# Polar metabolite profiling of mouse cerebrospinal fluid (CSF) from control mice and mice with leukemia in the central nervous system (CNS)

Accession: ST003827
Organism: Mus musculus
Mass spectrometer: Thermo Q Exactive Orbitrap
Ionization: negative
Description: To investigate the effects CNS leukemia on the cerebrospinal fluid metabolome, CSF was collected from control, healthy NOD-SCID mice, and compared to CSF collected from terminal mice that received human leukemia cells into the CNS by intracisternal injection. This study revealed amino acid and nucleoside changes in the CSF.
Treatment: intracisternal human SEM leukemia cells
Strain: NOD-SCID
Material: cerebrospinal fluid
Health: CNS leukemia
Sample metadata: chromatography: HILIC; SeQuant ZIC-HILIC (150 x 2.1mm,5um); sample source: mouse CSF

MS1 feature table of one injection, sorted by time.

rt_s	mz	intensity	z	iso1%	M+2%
448	291.036	2.4e6	1	18	-
448	586.993	2.2e6	1	17	-
449	431.064	1.8e6	1	16	-
449	138.002	1.6e6	-	-	-
449	343.068	9.1e5	-	-	-
449	298.057	7.7e5	-	-	-
449	241.036	6.8e5	-	-	-
449	462.078	6.8e5	-	-	-
449	122.025	6.1e5	-	-	-
449	454.009	6.0e5	-	-	-
449	137.024	5.0e5	-	-	-
450	287.058	6.7e5	-	-	-
450	423.079	5.9e5	-	-	-
450	213.041	2.8e6	-	-	-
450	349.078	2.0e6	1	18	22
450	125.024	1.4e6	-	-	-
450	492.068	1.4e6	-	-	-
450	460.078	8.9e5	-	-	-
450	120.067	8.8e5	-	-	-
450	201.052	6.9e5	-	-	-
450	148.994	5.7e5	-	-	-
450	165.020	5.5e5	-	-	-
450	201.088	5.1e5	-	-	-
450	139.040	4.3e5	-	-	-
451	453.089	1.0e6	-	-	-
451	343.031	6.9e5	-	-	-
451	573.092	4.5e5	-	-	-
451	535.111	4.3e5	-	-	-
452	493.065	4.8e6	1	18	-
452	151.061	3.9e6	-	-	-
452	265.057	3.7e6	1	13	-
452	461.075	3.5e6	-	-	-
452	485.079	2.3e6	1	15	5
452	219.051	2.2e6	-	-	-
452	239.020	1.8e6	-	-	-
452	141.019	1.7e6	-	-	-
452	433.080	1.2e6	-	-	-
452	375.058	9.4e5	-	-	-
452	531.116	8.5e5	1	7	-
452	166.054	8.0e5	-	-	-
452	137.105	7.2e5	-	-	-
452	453.106	6.9e5	-	-	-
452	197.977	4.7e5	-	-	-
452	216.023	4.6e5	-	-	-
453	563.108	5.2e6	1	27	7
453	319.068	1.8e6	-	-	-
453	295.056	1.6e6	-	-	-
453	562.112	1.2e6	-	-	-
453	689.028	1.0e6	-	-	-
453	243.051	9.0e5	-	-	-
453	263.066	7.8e5	-	-	-
453	181.992	4.0e6	-	-	-
453	135.056	2.7e6	-	-	-
453	180.067	1.4e6	-	-	-
453	137.036	8.8e5	-	-	-
453	595.097	8.7e5	-	-	-
453	373.079	7.5e5	-	-	-
453	265.074	7.4e5	-	-	-
453	149.036	5.0e5	-	-	-
455	189.021	5.1e6	-	-	-
455	190.094	4.6e6	-	-	-
455	203.037	1.9e6	-	-	-
455	188.025	1.4e6	-	-	-
455	155.035	1.4e6	-	-	-
455	221.030	7.8e5	-	-	-
455	88.040	5.3e5	-	-	-
457	262.065	5.0e6	-	-	-
457	587.112	2.8e6	1	24	9
457	380.987	2.0e6	1	18	-
457	185.057	1.6e6	-	-	-
457	286.920	1.5e6	-	-	-
457	317.975	1.3e6	-	-	-
457	104.990	7.9e5	-	-	-
457	288.918	6.0e5	-	-	-
457	218.067	5.6e5	-	-	-
457	286.057	5.4e5	-	-	-
457	136.994	4.9e5	-	-	-
458	127.004	2.9e6	-	-	-
458	163.061	1.8e6	-	-	-
458	219.042	1.4e6	-	-	-
458	187.073	1.4e6	-	-	-
458	261.073	9.3e5	-	-	-
458	237.125	5.1e5	-	-	-
460	423.024	1.4e6	1	21	-
460	105.013	6.6e5	-	-	-
460	254.999	5.7e5	-	-	-
460	303.072	5.0e5	-	-	-
461	341.019	4.8e6	1	12	-
461	219.042	2.2e6	-	-	-
461	234.992	1.7e6	-	-	-
461	149.046	9.9e5	-	-	-
461	211.046	9.2e5	-	-	-
461	254.006	8.0e5	-	-	-
461	76.970	7.2e5	-	-	-
463	214.036	2.5e6	-	-	-
463	104.991	2.0e6	-	-	-
463	105.030	5.4e5	-	-	-
463	283.058	5.3e5	-	-	-
465	406.068	4.8e6	-	-	-
465	145.014	2.8e6	-	-	-
